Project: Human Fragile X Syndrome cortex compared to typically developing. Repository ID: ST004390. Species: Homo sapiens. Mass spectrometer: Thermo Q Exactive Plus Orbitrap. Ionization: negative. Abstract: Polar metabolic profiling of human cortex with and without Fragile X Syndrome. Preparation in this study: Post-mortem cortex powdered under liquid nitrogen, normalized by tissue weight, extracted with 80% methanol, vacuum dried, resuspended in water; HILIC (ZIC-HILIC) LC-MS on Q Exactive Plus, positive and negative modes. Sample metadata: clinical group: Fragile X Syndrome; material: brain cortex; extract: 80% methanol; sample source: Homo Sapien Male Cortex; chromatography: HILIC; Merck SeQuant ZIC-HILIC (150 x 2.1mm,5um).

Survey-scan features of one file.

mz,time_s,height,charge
322.114,346,1.3e5,1
478.161,346,8.3e4,-
213.078,346,6.9e4,-
257.078,346,4.8e4,-
290.059,346,4.3e4,-
173.117,346,3.7e4,-
847.200,346,3.3e4,-
270.081,346,3.0e4,-
115.075,348,2.5e5,1
268.071,348,2.4e5,-
150.016,348,1.6e5,-
247.093,348,1.3e5,1
918.485,348,6.7e4,-
182.048,348,5.8e4,-
542.144,348,5.6e4,-
336.105,348,5.5e4,-
573.110,348,5.4e4,1
267.054,348,5.0e4,-
169.017,348,4.5e4,-
159.102,348,4.4e4,-
537.160,348,4.3e4,-
178.071,348,4.3e4,-
220.146,348,4.2e4,-
131.083,348,3.5e4,-
425.112,348,9.7e4,1
144.029,349,3.4e5,-
267.085,349,1.1e5,-
230.114,349,9.0e4,-
117.054,349,5.0e4,-
232.028,349,4.3e4,-
290.136,349,3.8e4,-
434.072,349,3.6e4,-
126.091,349,3.1e4,-
397.120,350,9.3e4,-
293.070,350,3.6e4,-
128.039,351,2.1e5,-
150.038,351,7.9e4,-
130.041,351,4.5e4,-
78.958,351,3.9e4,-
933.001,351,3.1e4,-
352.051,351,9.4e4,-
419.102,351,5.0e4,-
89.020,352,1.9e5,-
128.041,352,9.7e4,-
146.965,352,8.1e4,-
128.081,352,6.2e4,-
142.065,352,6.1e4,-
246.109,352,5.5e4,-
331.073,352,5.4e4,1
138.019,352,5.0e4,-
189.003,352,4.3e4,-
165.076,352,4.2e4,-
319.097,352,3.9e4,-
117.054,352,3.9e4,-
235.953,352,3.0e4,-
155.107,352,3.0e4,-
245.078,354,2.7e5,1
119.034,354,2.1e5,-
128.029,354,1.5e5,-
155.009,354,1.3e5,-
213.012,354,7.1e4,-
283.078,354,5.3e4,-
319.078,354,5.0e4,-
497.129,354,4.4e4,-
231.052,354,4.3e4,-
276.018,354,4.3e4,-
164.115,354,4.2e4,-
203.091,354,3.5e4,-
312.051,354,3.0e4,-
247.063,355,2.5e5,-
365.091,355,1.0e5,-
89.032,355,5.7e4,-
110.999,355,5.7e4,-
127.988,355,4.5e4,-
128.023,355,3.6e4,-
201.076,355,3.1e4,-
204.079,355,3.0e4,-
254.015,356,3.1e5,-
268.060,356,2.0e5,-
460.115,356,1.7e5,1
155.082,356,1.6e5,-
302.000,356,9.8e4,-
265.094,356,3.6e4,-
89.030,356,3.3e4,-
137.034,356,3.2e4,-
236.005,357,9.0e4,-
449.025,357,6.5e4,1
249.055,358,3.4e5,-
173.008,358,3.3e5,-
302.052,358,2.8e5,-
349.125,358,8.2e4,1
185.056,358,6.0e4,-
260.078,358,3.4e4,-
255.029,358,3.4e4,-
133.991,358,3.3e4,-
343.058,358,6.0e4,1
354.107,358,5.0e4,1
320.062,359,3.0e5,1
116.049,359,1.6e5,-
107.035,359,1.4e5,-
